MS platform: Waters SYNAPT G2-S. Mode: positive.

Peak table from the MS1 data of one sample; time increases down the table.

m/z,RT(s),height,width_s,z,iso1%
221.161,452,2.7e2,31,-,-
221.150,452,2.7e2,28,-,-
365.192,452,1.8e2,31,-,-
287.200,456,2.3e3,15,-,-
230.248,456,1.1e3,16,-,-
205.122,456,8.5e2,12,-,-
149.024,456,4.4e2,20,-,-
287.161,456,3.2e2,36,-,-
483.295,456,2.1e2,25,-,-
537.301,460,2.1e3,25,-,-
317.172,460,1.9e3,25,-,-
323.183,460,8.8e2,20,-,-
371.160,460,4.4e2,28,-,-
165.112,460,1.5e2,28,-,-
491.260,463,1.6e3,28,-,-
447.234,463,9.9e2,15,-,-
345.203,463,7.8e2,31,-,-
317.134,463,6.2e2,16,-,-
293.172,463,5.6e2,44,-,-
277.176,463,5.0e2,20,-,-
167.056,463,2.3e2,33,-,-
231.140,463,2.2e2,48,-,-
443.199,468,1.3e3,20,-,-
464.281,468,4.5e2,39,-,-
143.981,468,4.5e2,53,-,-
112.967,468,4.4e2,51,-,-
247.166,468,3.9e2,20,-,-
185.115,468,3.9e2,40,-,-
663.333,471,3.6e2,16,-,-
437.189,471,2.0e2,24,-,-
215.090,471,1.5e2,28,-,-
329.209,476,1.1e3,16,-,-
117.960,476,1.0e3,141,-,-
140.994,476,5.8e2,36,-,-
243.884,476,5.0e2,120,-,-
101.964,476,4.0e2,67,-,-
251.162,476,3.1e2,33,-,-
243.121,476,2.1e2,16,-,-
195.122,476,2.1e2,59,-,-
249.183,480,1.3e3,16,-,-
305.208,480,4.6e2,28,-,-
193.130,480,4.2e2,48,-,-
137.966,480,3.6e2,43,-,-
215.889,480,3.6e2,89,-,-
453.164,480,3.5e2,24,-,-
121.028,480,3.4e2,33,-,-
138.980,480,3.0e2,43,-,-
337.235,484,1.7e3,20,-,-
237.146,484,1.3e3,24,-,-
149.060,484,1.0e3,20,-,-
132.056,484,3.2e2,124,-,-
381.257,484,3.1e2,51,-,-
277.179,484,2.5e2,33,-,-
161.133,484,2.1e2,20,-,-
665.294,484,2.0e2,48,-,-
291.154,484,1.8e2,31,-,-
351.214,488,7.5e2,31,-,-
259.167,488,5.5e2,36,-,-
143.959,488,5.0e2,104,-,-
301.162,488,3.0e2,59,-,-
449.197,488,2.3e2,64,-,-
303.190,488,2.3e2,36,-,-
153.065,488,2.1e2,31,-,-
176.118,488,1.7e2,39,-,-
299.183,491,6.8e2,12,-,-
265.178,491,4.5e2,28,-,-
179.064,491,4.4e2,79,-,-
325.198,491,3.8e2,31,-,-
261.130,491,3.5e2,64,-,-
245.879,491,2.2e2,51,-,-
367.245,496,8.9e2,16,-,-
299.218,496,5.1e2,20,-,-
125.972,496,3.2e2,56,-,-
295.224,496,3.0e2,20,-,-
231.122,496,2.8e2,35,-,-
108.068,496,1.9e2,20,-,-
167.986,499,4.3e2,36,-,-
291.192,499,3.6e2,48,-,-
141.983,504,2.3e3,136,1,19
385.177,504,1.3e3,28,-,-
436.343,504,8.2e2,36,-,-
165.991,504,7.4e2,97,-,-
329.208,504,6.2e2,23,-,-
116.973,504,4.6e2,52,-,-
133.975,504,4.3e2,107,-,-
311.126,504,4.0e2,89,-,-
321.203,504,3.7e2,16,-,-
365.228,504,3.0e2,44,-,-
308.210,504,2.3e2,31,-,-
289.153,507,2.3e3,16,-,-
304.301,507,6.7e2,28,-,-
353.174,507,3.3e2,15,-,-
133.064,512,1.7e3,140,-,-
263.199,512,1.5e3,20,-,-
293.209,512,7.6e2,25,-,-
235.205,512,4.0e2,84,-,-
213.109,512,3.8e2,39,-,-
101.958,512,3.6e2,87,-,-
124.965,516,1.9e3,107,-,-
282.279,516,1.2e3,12,-,-
126.960,516,7.8e2,92,-,-
301.159,516,1.6e2,35,-,-
338.230,519,1.4e3,40,-,-
379.245,519,9.3e2,28,-,-
105.033,519,7.2e2,15,-,-
163.076,519,7.2e2,15,-,-
181.073,519,5.6e2,59,-,-
351.195,519,4.8e2,28,-,-
383.183,519,4.1e2,23,-,-
105.070,519,3.0e2,33,-,-
441.224,519,2.2e2,20,-,-
119.957,519,2.0e2,80,-,-
361.233,524,2.3e3,20,-,-
395.240,524,1.6e3,25,-,-
473.309,524,1.3e3,16,-,-
317.208,524,1.1e3,25,-,-
595.341,524,8.7e2,20,-,-
561.358,524,8.5e2,16,-,-
517.334,524,7.6e2,20,-,-
279.193,527,1.3e3,20,-,-
100.510,527,8.3e2,92,-,-
605.383,527,6.6e2,25,-,-
281.173,527,4.6e2,16,-,-
319.225,527,4.2e2,35,-,-
329.194,527,3.3e2,36,-,-
157.084,527,3.0e2,96,-,-
305.159,527,2.6e2,44,-,-
277.213,532,1.4e3,16,-,-
118.065,532,5.2e2,164,-,-
243.119,532,4.8e2,32,-,-
230.139,532,4.5e2,40,-,-
349.233,532,3.0e2,25,-,-
193.133,532,3.0e2,23,-,-
343.224,544,1.0e3,12,-,-
321.239,544,6.8e2,23,-,-
332.326,544,3.2e2,25,-,-
550.429,547,2.0e3,20,-,-
291.229,547,1.4e3,20,1,22
345.238,547,8.2e2,24,-,-
619.435,547,6.7e2,32,-,-
263.239,547,3.7e2,24,-,-
242.846,547,3.0e2,40,-,-
311.218,552,2.3e3,13,-,-
313.214,552,1.9e3,32,-,-
379.222,552,8.5e2,20,-,-
174.089,552,5.3e2,136,-,-
399.214,556,2.0e3,17,-,-
313.233,556,1.1e3,25,-,-
104.071,556,3.1e2,65,-,-
305.245,560,1.3e3,25,-,-
579.347,560,1.0e3,33,-,-
413.286,560,9.2e2,17,-,-
622.466,560,5.6e2,17,-,-
302.077,560,4.5e2,192,-,-
289.126,560,4.0e2,48,-,-
141.067,560,2.9e2,37,-,-
100.076,560,2.1e2,33,-,-
557.093,564,1.8e3,17,1,46
581.326,564,1.0e3,17,-,-
535.324,564,1.0e3,15,-,-
536.164,564,9.5e2,20,-,-
236.168,564,9.0e2,138,-,-
374.303,564,7.8e2,20,-,-
280.097,564,5.5e2,32,-,-
497.392,564,5.4e2,17,-,-
350.254,564,4.5e2,80,-,-
362.762,564,3.9e2,32,-,-
269.207,564,3.8e2,48,-,-
200.863,569,1.7e3,81,-,-
114.066,569,1.1e3,113,-,-
447.271,569,9.9e2,15,-,-
156.042,569,7.9e2,118,-,-
220.112,569,7.6e2,100,-,-
242.848,569,5.7e2,85,-,-
231.121,569,4.8e2,35,-,-
365.106,569,4.3e2,28,-,-
357.148,569,3.3e2,28,-,-
221.115,569,2.5e2,127,-,-
171.149,572,1.9e3,261,-,-
373.231,572,1.8e3,20,-,-
735.523,572,1.4e3,15,-,-
337.104,572,1.4e3,116,-,-
343.131,572,1.3e3,32,-,-
595.341,572,7.9e2,28,-,-
319.261,572,7.3e2,20,-,-
289.156,572,6.5e2,53,-,-
351.249,572,6.2e2,28,-,-
124.965,572,5.4e2,20,-,-
575.412,572,5.4e2,24,-,-
136.048,572,4.9e2,149,-,-
229.069,572,4.1e2,100,-,-
441.263,572,4.1e2,40,-,-
300.789,572,3.8e2,32,-,-
318.123,572,3.1e2,32,-,-
164.930,572,2.7e2,65,-,-
241.175,572,2.4e2,24,-,-
200.185,572,2.4e2,37,-,-
427.303,576,2.2e3,28,-,-
707.491,576,1.9e3,20,-,-
327.100,576,1.6e3,25,-,-
